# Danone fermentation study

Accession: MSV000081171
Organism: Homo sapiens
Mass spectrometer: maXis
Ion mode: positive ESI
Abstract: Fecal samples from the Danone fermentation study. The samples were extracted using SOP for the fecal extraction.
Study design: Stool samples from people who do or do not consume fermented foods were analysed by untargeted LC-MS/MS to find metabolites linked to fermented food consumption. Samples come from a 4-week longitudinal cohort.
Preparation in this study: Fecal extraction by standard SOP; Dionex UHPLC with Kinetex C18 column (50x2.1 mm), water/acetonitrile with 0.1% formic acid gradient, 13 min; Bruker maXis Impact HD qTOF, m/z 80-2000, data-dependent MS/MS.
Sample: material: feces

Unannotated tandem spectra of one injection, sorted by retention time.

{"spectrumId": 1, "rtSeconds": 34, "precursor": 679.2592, "x": [366.1393, 365.1365, 338.1091, 337.1062, 243.0928], "rel": [16, 100, 8, 36, 3]}

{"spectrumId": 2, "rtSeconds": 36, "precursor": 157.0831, "x": [157.0819, 146.0300, 140.0848, 140.0304, 139.0756, 139.0325, 134.9786, 134.0431, 124.9997, 121.0146, 114.9705, 114.0579, 82.9888, 81.0689], "rel": [100, 4, 5, 5, 5, 6, 7, 6, 13, 4, 4, 5, 5, 4]}

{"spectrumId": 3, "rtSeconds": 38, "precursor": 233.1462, "x": [218.0736, 216.0724, 214.1438, 209.0614, 207.0539, 192.0272, 186.0454, 181.0651, 178.0364, 160.9936, 146.9963, 132.1032, 105.0313, 83.0484], "rel": [75, 45, 44, 100, 44, 84, 71, 55, 56, 42, 45, 44, 98, 65]}

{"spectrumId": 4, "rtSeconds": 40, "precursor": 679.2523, "x": [367.1429, 366.1407, 365.1370, 365.0525, 338.1059, 337.1063], "rel": [4, 32, 100, 3, 13, 48]}

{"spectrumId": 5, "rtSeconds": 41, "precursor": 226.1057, "x": [226.1056, 211.0993, 191.0640, 169.0012, 155.0739, 139.0632, 136.0776, 132.0678, 132.0418, 131.9796, 119.0725, 110.0580, 102.0615, 100.0917], "rel": [100, 10, 6, 8, 11, 7, 7, 8, 6, 8, 6, 8, 8, 10]}

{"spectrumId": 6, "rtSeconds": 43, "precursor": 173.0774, "x": [173.0776, 160.0440, 156.0990, 155.1080, 155.0456, 152.0581, 150.0115, 149.9568, 148.0400, 137.0069, 132.0081, 122.0124, 106.0106, 88.0137], "rel": [100, 10, 8, 9, 10, 13, 30, 9, 7, 8, 14, 9, 9, 8]}

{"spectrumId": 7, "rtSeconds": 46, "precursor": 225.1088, "x": [225.1092, 208.0570, 207.1169, 207.0868, 202.0281, 184.9758, 167.0715, 139.0578, 138.0627, 135.0683, 127.0384, 126.0561, 124.0414, 105.0355], "rel": [100, 9, 15, 9, 8, 9, 9, 8, 8, 8, 21, 30, 9, 13]}

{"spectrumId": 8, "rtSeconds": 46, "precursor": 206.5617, "x": [205.0402, 200.9217, 195.2352, 195.2144, 190.0500, 189.1234, 186.0938, 186.0294, 183.0165, 178.0454, 162.0530, 111.0357, 105.0321, 83.0601], "rel": [7, 6, 9, 5, 41, 6, 7, 11, 7, 8, 100, 8, 9, 6]}

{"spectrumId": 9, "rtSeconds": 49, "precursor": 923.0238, "x": [790.9907, 789.9881, 678.9736, 677.9798, 565.9599, 545.9511, 453.9460, 433.9412, 339.9372, 321.9293, 319.9303, 299.9254, 247.9334, 229.9225], "rel": [15, 100, 16, 50, 37, 21, 16, 22, 11, 43, 20, 14, 50, 13]}

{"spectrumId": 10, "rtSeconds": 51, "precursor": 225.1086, "x": [225.1101, 209.0895, 184.9910, 174.0662, 167.9513, 164.1545, 148.9934, 143.0012, 127.9736, 126.0535, 123.0688, 101.0216, 95.0466, 79.0527], "rel": [100, 7, 9, 8, 7, 10, 6, 6, 7, 10, 7, 8, 8, 10]}

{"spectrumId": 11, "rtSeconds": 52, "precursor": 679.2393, "x": [618.9727, 366.1398, 365.1381, 365.0779, 338.1197, 337.1033], "rel": [4, 17, 100, 4, 4, 67]}

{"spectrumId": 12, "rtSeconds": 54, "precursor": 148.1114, "x": [131.0729, 124.0500, 120.9561, 105.0328], "rel": [11, 19, 10, 100]}

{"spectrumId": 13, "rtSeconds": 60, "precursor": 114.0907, "x": [114.0930, 90.9469, 85.0644, 79.0533], "rel": [100, 14, 4, 6]}

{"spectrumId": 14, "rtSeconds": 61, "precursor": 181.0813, "x": [171.0851, 164.0999, 159.9697, 158.0479, 157.9724, 151.0536, 143.1010, 141.9603, 97.9586, 81.0701], "rel": [81, 41, 34, 39, 36, 33, 31, 100, 26, 40]}

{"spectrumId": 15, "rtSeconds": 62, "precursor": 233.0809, "x": [233.0775, 219.0013, 213.9608, 209.0251, 207.0564, 202.9632, 196.9928, 178.9921, 176.0932, 173.0674, 167.0676, 165.0878, 164.9915, 158.9662], "rel": [100, 6, 6, 10, 12, 6, 5, 6, 6, 7, 6, 8, 6, 6]}

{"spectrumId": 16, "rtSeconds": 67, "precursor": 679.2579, "x": [580.9771, 570.9724, 428.9668, 428.0865, 390.9335, 366.1351, 365.1803, 365.1350, 338.1118, 337.1083, 319.1532], "rel": [5, 3, 5, 3, 3, 9, 4, 100, 23, 36, 3]}

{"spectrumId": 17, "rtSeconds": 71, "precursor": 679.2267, "x": [367.1408, 366.1450, 365.1350, 338.1065, 337.1053, 215.0128], "rel": [4, 24, 100, 10, 72, 3]}

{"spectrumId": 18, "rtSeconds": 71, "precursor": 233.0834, "x": [215.0191, 209.0642, 200.0461, 197.0124, 186.1201, 160.9943, 144.9871, 118.9199], "rel": [19, 100, 28, 50, 16, 19, 19, 17]}

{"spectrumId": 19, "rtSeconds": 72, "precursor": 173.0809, "x": [173.0785, 155.1067, 155.0729, 151.0734, 150.0084, 149.0152, 143.9973, 137.0613, 130.1205, 128.1390, 113.0619, 111.0415, 91.0226, 81.0692], "rel": [100, 9, 7, 10, 12, 10, 8, 15, 7, 8, 8, 6, 8, 8]}

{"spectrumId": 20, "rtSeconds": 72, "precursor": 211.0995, "x": [195.9001, 194.0812, 177.9834, 166.1476, 166.0478, 157.0096, 150.0641, 149.0594, 142.0565, 111.0544, 110.0757, 106.0349, 105.0295, 105.0032], "rel": [10, 12, 6, 8, 9, 8, 11, 100, 6, 6, 6, 10, 34, 7]}

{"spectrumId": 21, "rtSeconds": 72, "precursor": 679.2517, "x": [367.1419, 366.1407, 365.1364, 338.1043, 337.1030], "rel": [7, 43, 100, 20, 44]}

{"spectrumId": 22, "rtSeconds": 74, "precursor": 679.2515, "x": [465.9557, 366.1415, 365.1363, 338.1098, 337.1029, 150.0700], "rel": [3, 24, 100, 10, 48, 3]}

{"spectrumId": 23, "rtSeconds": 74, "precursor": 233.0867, "x": [215.0220, 212.0718, 210.9261, 209.0741, 209.0312, 197.0106, 188.0675, 186.9259, 170.9099, 151.1099, 146.0675, 107.0165, 105.0371], "rel": [31, 37, 53, 37, 37, 66, 47, 53, 53, 47, 44, 41, 100]}

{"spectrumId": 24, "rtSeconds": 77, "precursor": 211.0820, "x": [211.0823, 196.0244, 195.0978, 194.9888, 186.9300, 184.0611, 169.1262, 154.0595, 149.0607, 135.0660, 118.9189, 107.0834, 105.0350, 96.0433], "rel": [82, 7, 7, 7, 7, 10, 10, 32, 100, 7, 6, 8, 27, 10]}

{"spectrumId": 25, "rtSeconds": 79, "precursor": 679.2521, "x": [366.1388, 365.1348, 338.1080, 337.1066], "rel": [23, 100, 14, 43]}

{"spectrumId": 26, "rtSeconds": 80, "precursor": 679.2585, "x": [367.1514, 366.1401, 365.1355, 365.0732, 338.1026, 337.1050, 167.9148], "rel": [4, 28, 100, 4, 7, 54, 3]}

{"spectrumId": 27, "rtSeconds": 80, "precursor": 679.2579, "x": [366.1353, 365.1365, 338.1051, 337.1039, 313.0803], "rel": [19, 100, 8, 51, 4]}

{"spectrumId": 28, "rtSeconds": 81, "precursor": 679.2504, "x": [366.1401, 365.1360, 365.0965, 339.1131, 338.1078, 337.1042], "rel": [22, 100, 5, 3, 7, 64]}

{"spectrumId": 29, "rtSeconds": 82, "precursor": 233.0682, "x": [215.0187, 202.0497, 198.0153, 188.0723, 179.0482, 178.9793, 160.9912, 153.9548, 139.0367, 106.0349, 105.0330, 100.8700, 77.0418], "rel": [47, 53, 30, 100, 29, 49, 33, 29, 30, 26, 31, 44, 34]}

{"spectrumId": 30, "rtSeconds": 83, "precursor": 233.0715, "x": [218.0694, 216.0275, 215.0228, 209.1369, 209.0663, 196.9903, 196.9700, 181.0571, 171.0355, 164.9832, 128.9815, 113.9650, 107.0891, 105.0335], "rel": [35, 26, 52, 34, 100, 33, 43, 29, 27, 34, 36, 25, 28, 74]}

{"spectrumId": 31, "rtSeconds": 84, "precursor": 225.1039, "x": [214.0934, 198.0716, 183.9767, 180.9483, 180.1437, 178.1250, 171.0312, 144.8860, 140.0493, 123.0799, 109.0642, 106.0351, 105.0401, 99.0466], "rel": [35, 37, 40, 35, 37, 48, 38, 38, 37, 40, 37, 100, 35, 37]}

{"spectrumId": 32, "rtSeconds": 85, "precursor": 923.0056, "x": [923.0154, 807.9958, 789.9891, 678.9764, 677.9755, 565.9645, 545.9514, 453.9488, 451.9554, 321.9299, 319.9330, 250.9125, 247.9300, 229.9235], "rel": [100, 7, 54, 14, 36, 23, 9, 8, 11, 15, 8, 10, 23, 8]}

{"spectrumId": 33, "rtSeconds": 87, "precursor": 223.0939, "x": [223.0961, 178.0821, 172.9933, 169.0279, 159.9685, 156.9854, 150.0896, 141.9616, 123.0756, 110.0619, 105.0341, 101.0578, 99.0444, 83.0721], "rel": [100, 8, 8, 10, 15, 10, 9, 20, 10, 9, 31, 9, 7, 9]}

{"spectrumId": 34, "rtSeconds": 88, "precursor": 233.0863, "x": [215.0215, 210.9428, 209.0641, 207.0533, 197.0141, 191.0539, 186.0906, 186.0546, 178.9988, 163.0092, 141.9745, 105.0328], "rel": [45, 38, 26, 13, 25, 25, 29, 25, 36, 17, 20, 100]}

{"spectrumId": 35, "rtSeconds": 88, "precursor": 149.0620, "x": [149.0588, 143.0394, 138.0429, 135.0461, 132.0224, 132.0005, 130.0440, 122.0185, 120.0282, 118.9318, 116.9410, 111.0216, 106.9574, 105.0336], "rel": [100, 1, 1, 1, 1, 1, 1, 1, 1, 1, 1, 1, 1, 12]}

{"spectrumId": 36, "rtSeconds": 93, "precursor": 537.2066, "x": [383.1217, 359.9493, 338.1064, 337.1039, 321.1418, 225.1099, 223.0991], "rel": [4, 3, 26, 100, 3, 15, 6]}

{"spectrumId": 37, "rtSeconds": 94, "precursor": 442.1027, "x": [440.2633, 413.3285, 399.0918, 337.1102, 318.1090, 309.0755, 291.0822, 273.0800, 261.0879, 239.1183, 233.0816, 214.1354, 170.9962, 139.0358], "rel": [51, 48, 60, 93, 40, 42, 100, 42, 48, 43, 93, 61, 43, 78]}

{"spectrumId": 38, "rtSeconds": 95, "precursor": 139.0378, "x": [139.0376, 116.9654, 111.0428, 93.0693, 88.0246], "rel": [100, 5, 9, 5, 9]}

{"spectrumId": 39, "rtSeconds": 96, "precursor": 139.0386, "x": [139.0373, 116.0397, 116.0008, 115.9620, 113.9681, 97.9884, 97.0269, 93.0686], "rel": [100, 5, 4, 4, 7, 4, 8, 10]}

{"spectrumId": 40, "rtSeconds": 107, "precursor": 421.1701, "x": [421.1650, 377.1187, 303.0855, 291.0841, 261.0857, 232.1878, 217.0706, 209.0741, 197.0103, 184.0647, 175.0458, 163.0763, 158.0703, 123.0412], "rel": [100, 12, 10, 13, 15, 10, 13, 9, 12, 9, 10, 20, 8, 24]}

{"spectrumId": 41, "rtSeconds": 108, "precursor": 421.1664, "x": [421.1674, 414.9914, 405.0587, 332.1133, 294.0664, 291.0864, 259.1189, 257.2393, 225.0548, 177.0910, 177.0593, 173.0786, 127.1503, 89.0584], "rel": [100, 9, 9, 7, 9, 24, 13, 9, 8, 15, 8, 9, 7, 8]}

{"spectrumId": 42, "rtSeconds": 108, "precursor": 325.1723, "x": [325.1760, 311.9876, 293.1602, 260.9563, 228.9673, 226.1221, 224.0522, 215.0226, 207.1128, 186.1071, 170.1046, 149.0695, 144.0963, 129.0526], "rel": [100, 6, 7, 9, 6, 5, 7, 7, 40, 5, 7, 6, 6, 5]}

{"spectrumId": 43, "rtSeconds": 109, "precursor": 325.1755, "x": [325.1776, 323.1749, 319.0499, 288.1879, 264.9011, 249.1311, 244.0845, 244.0395, 225.1189, 224.0623, 207.1106, 195.0554, 124.0469, 118.0782], "rel": [100, 5, 4, 4, 4, 4, 3, 3, 4, 4, 22, 4, 4, 4]}

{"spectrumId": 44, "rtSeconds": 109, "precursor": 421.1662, "x": [421.1692, 370.9105, 361.1527, 357.6750, 355.0257, 308.0580, 291.0833, 263.0948, 235.0146, 233.0747, 177.0871, 151.0437, 149.0590, 139.0346], "rel": [100, 8, 9, 8, 8, 9, 8, 10, 8, 10, 8, 8, 11, 14]}

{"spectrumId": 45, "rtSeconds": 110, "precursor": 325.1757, "x": [325.1768, 323.1765, 323.1542, 321.0477, 308.9162, 307.1198, 295.1055, 290.1045, 225.1287, 208.1181, 207.1130, 189.0924, 135.0925, 101.0583], "rel": [100, 4, 4, 5, 4, 3, 5, 3, 5, 4, 33, 4, 3, 8]}

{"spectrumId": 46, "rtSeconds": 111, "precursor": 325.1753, "x": [325.1743, 296.0935, 289.1594, 269.0417, 257.0507, 248.0909, 235.0963, 207.1143, 202.0488, 201.0782, 196.9361, 181.0484, 165.0970, 105.0304], "rel": [100, 3, 3, 3, 3, 3, 3, 14, 3, 3, 3, 3, 3, 3]}

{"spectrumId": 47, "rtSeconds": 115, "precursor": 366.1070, "x": [366.1052, 359.1256, 357.6784, 349.1339, 347.1718, 321.1346, 294.0893, 289.0986, 247.0127, 186.0800, 185.0809, 154.0619, 153.1223, 126.0622], "rel": [52, 15, 13, 12, 33, 12, 27, 13, 12, 18, 100, 13, 12, 18]}

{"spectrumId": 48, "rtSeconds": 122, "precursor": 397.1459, "x": [397.1479, 395.1367, 370.0721, 337.1062, 313.1275, 267.0577, 235.0985, 209.0788, 197.0131, 185.0767, 170.0631, 167.0694, 151.0895, 127.0416], "rel": [100, 10, 13, 27, 9, 19, 11, 32, 13, 23, 10, 24, 12, 11]}

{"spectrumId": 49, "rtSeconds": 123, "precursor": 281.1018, "x": [277.0805, 268.0689, 263.0903, 259.0623, 232.0627, 221.0836, 189.0076, 188.0694, 186.0862, 185.0821, 184.0731, 153.0514, 124.9918, 110.9732], "rel": [53, 100, 23, 38, 21, 24, 16, 20, 21, 44, 19, 19, 16, 15]}

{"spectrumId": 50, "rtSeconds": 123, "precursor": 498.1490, "x": [498.1504, 453.1383, 317.1224, 281.1006, 227.0909, 219.0201, 209.0795, 186.0845, 185.0811, 154.0619, 153.0548, 133.0489, 125.0626, 115.0376], "rel": [46, 7, 14, 9, 18, 6, 12, 11, 100, 16, 18, 7, 5, 12]}

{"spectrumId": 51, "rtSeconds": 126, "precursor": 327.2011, "x": [327.1985, 325.1789, 309.1725, 307.1533, 283.1757, 268.0693, 238.0751, 221.1287, 210.1050, 177.1136, 133.0856, 128.0717, 120.0786, 89.0579], "rel": [100, 11, 11, 11, 16, 20, 11, 14, 13, 15, 63, 10, 13, 60]}

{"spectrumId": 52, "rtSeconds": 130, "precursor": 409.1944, "x": [409.1982, 392.2047, 391.1857, 389.2845, 303.2021, 294.1270, 258.0294, 243.1187, 241.1511, 181.0473, 180.9931, 170.1137, 163.0738, 136.0620], "rel": [100, 7, 26, 9, 7, 10, 7, 8, 9, 10, 8, 9, 10, 7]}

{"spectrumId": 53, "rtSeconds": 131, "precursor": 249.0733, "x": [249.0762, 233.1040, 217.0444, 215.0271, 207.0586, 193.0186, 192.0698, 191.0780, 172.1331, 172.0726, 169.0807, 162.0940, 158.0609, 116.9997], "rel": [100, 30, 22, 28, 22, 24, 32, 22, 46, 23, 23, 22, 29, 22]}

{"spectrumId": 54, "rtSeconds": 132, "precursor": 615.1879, "x": [339.1143, 338.1067, 337.1047, 301.0725], "rel": [6, 17, 100, 14]}

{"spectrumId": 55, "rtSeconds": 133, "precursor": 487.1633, "x": [485.2036, 440.0950, 417.0758, 331.1169, 303.0741, 302.0779, 301.0732, 264.0843, 233.0828, 226.0288, 210.0824, 209.0790, 183.0840, 173.0789], "rel": [10, 6, 5, 6, 8, 21, 100, 6, 7, 5, 15, 89, 6, 6]}

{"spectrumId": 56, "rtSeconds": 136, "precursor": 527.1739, "x": [527.1746, 525.2568, 525.1675, 356.1146, 345.1075, 338.1062, 337.1124, 335.0570, 283.1554, 278.1516, 265.0364, 221.0700, 137.0208, 133.0821], "rel": [100, 11, 11, 8, 9, 16, 25, 10, 14, 9, 12, 10, 8, 8]}

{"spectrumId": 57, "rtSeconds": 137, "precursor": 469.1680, "x": [469.1676, 467.2239, 313.1198, 310.1163, 293.1386, 283.1462, 265.1772, 239.1221, 235.0538, 209.0560, 185.0713, 181.0500, 177.0541, 168.1214], "rel": [100, 15, 17, 8, 13, 10, 8, 10, 10, 11, 9, 15, 8, 8]}

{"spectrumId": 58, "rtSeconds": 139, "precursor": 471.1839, "x": [471.1861, 469.1554, 468.1635, 456.9252, 244.2780, 234.0849, 203.1715, 202.0731, 202.0534, 201.0284, 195.0996, 185.0400, 149.0582, 141.0497], "rel": [100, 4, 4, 3, 4, 18, 4, 3, 4, 3, 4, 3, 4, 3]}

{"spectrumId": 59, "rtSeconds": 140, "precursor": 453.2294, "x": [453.2332, 451.2117, 436.2157, 435.2212, 369.1606, 333.0232, 331.1191, 316.6877, 292.0700, 239.1183, 186.1198, 165.0542, 159.0611, 123.0484], "rel": [100, 9, 11, 28, 8, 9, 12, 9, 8, 8, 10, 8, 8, 9]}

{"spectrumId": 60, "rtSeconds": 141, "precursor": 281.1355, "x": [281.1378, 265.1368, 259.0792, 247.0535, 239.0976, 207.1000, 195.0497, 179.0506, 143.0795, 121.0900, 120.0793, 118.0842, 105.0439, 86.0960], "rel": [100, 16, 8, 12, 9, 13, 12, 8, 7, 9, 13, 8, 7, 13]}
